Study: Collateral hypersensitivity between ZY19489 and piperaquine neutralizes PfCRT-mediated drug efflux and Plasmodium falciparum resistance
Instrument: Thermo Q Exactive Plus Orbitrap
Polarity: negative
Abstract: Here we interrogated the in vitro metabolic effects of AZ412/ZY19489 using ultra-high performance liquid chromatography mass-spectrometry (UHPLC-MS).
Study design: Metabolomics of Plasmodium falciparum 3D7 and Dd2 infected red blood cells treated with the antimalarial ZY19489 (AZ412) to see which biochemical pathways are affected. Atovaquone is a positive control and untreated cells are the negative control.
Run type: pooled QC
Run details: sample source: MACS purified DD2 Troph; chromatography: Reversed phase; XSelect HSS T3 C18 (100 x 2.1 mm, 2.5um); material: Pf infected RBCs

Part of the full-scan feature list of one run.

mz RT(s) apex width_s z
330.871 446 6.8e4 4 -
115.921 447 6.5e4 39 -
217.003 447 1.6e5 6 -
110.976 447 1.5e5 4 -
254.959 447 9.3e4 6 -
140.986 447 9.2e4 6 -
304.230 447 7.3e4 7 -
208.953 448 1.4e5 4 -
238.107 449 8.3e4 4 -
109.009 449 3.1e5 10 -
190.971 449 2.4e5 4 -
142.972 449 2.2e5 8 -
144.968 449 2.0e5 6 -
310.203 449 1.8e5 4 1
188.975 449 1.8e5 5 -
151.023 449 1.8e5 10 -
108.012 449 1.5e5 10 -
107.013 449 1.5e5 9 -
189.974 449 1.3e5 4 -
172.134 449 1.2e5 6 -
187.979 449 8.8e4 6 1
168.969 449 8.4e4 7 -
170.964 449 8.1e4 4 -
150.023 449 7.3e4 10 -
106.016 449 7.1e4 8 -
289.213 449 6.5e4 7 -
357.000 450 6.0e5 6 1
121.011 450 2.3e5 10 -
129.015 450 1.6e5 10 -
454.977 450 1.2e5 6 -
531.126 450 9.7e4 6 -
161.026 450 8.4e4 9 -
345.276 450 8.2e4 8 -
120.015 450 6.8e4 10 -
111.007 450 6.7e4 10 -
175.042 451 6.3e5 8 -
158.119 451 2.2e5 25 1
175.098 451 1.7e5 13 -
173.026 451 1.5e5 7 -
174.046 451 1.3e5 8 -
159.011 451 1.2e5 10 -
151.020 451 1.0e5 10 -
203.037 451 8.0e4 9 -
146.027 451 7.2e4 9 -
101.005 451 2.3e5 10 -
205.052 451 1.2e5 8 -
173.022 451 9.1e4 10 -
153.018 451 8.6e4 10 -
119.016 451 7.5e4 8 -
189.058 451 7.0e4 8 -
177.021 451 6.9e4 10 -
189.021 451 6.6e4 10 -
176.037 452 3.7e5 9 -
105.019 452 2.7e5 27 -
135.027 452 1.7e5 9 -
128.018 452 7.7e4 10 -
235.119 452 7.2e4 16 -
125.023 452 6.9e4 8 -
304.115 453 7.7e4 5 -
258.207 453 6.9e4 12 -
272.223 453 6.8e4 14 -
127.001 454 1.0e5 8 -
155.002 454 9.4e4 16 -
190.053 454 8.6e4 9 -
199.018 454 7.7e4 8 -
228.197 454 7.4e4 11 -
155.011 455 4.6e5 10 1
154.015 455 3.4e5 10 -
174.021 455 7.9e4 10 -
198.022 455 7.3e4 9 -
175.017 456 9.6e4 10 -
99.045 456 7.9e4 13 -
111.004 456 2.3e5 10 -
85.008 456 1.5e5 12 -
208.075 456 1.4e5 17 -
131.010 456 1.4e5 10 -
110.008 456 1.2e5 10 -
156.010 456 8.5e4 8 -
116.973 456 8.4e4 5 -
167.031 456 8.3e4 10 -
133.009 456 7.9e4 10 -
211.074 456 7.3e4 17 -
132.013 456 6.8e4 10 -
165.018 456 6.6e4 10 -
123.007 457 1.3e5 12 -
326.065 457 8.7e4 4 -
429.058 458 2.0e5 6 1
137.023 458 1.5e5 5 -
177.040 458 5.7e5 7 1
154.928 458 3.4e5 10 -
272.089 458 2.7e5 4 1
136.892 459 3.1e5 10 -
135.895 459 1.3e5 8 -
216.093 459 9.2e4 16 -
218.090 459 6.6e4 16 -
134.943 460 4.5e5 15 -
156.925 460 1.2e5 11 -
296.200 461 7.8e4 15 -
387.010 462 1.3e5 6 -
422.224 463 6.7e4 15 -
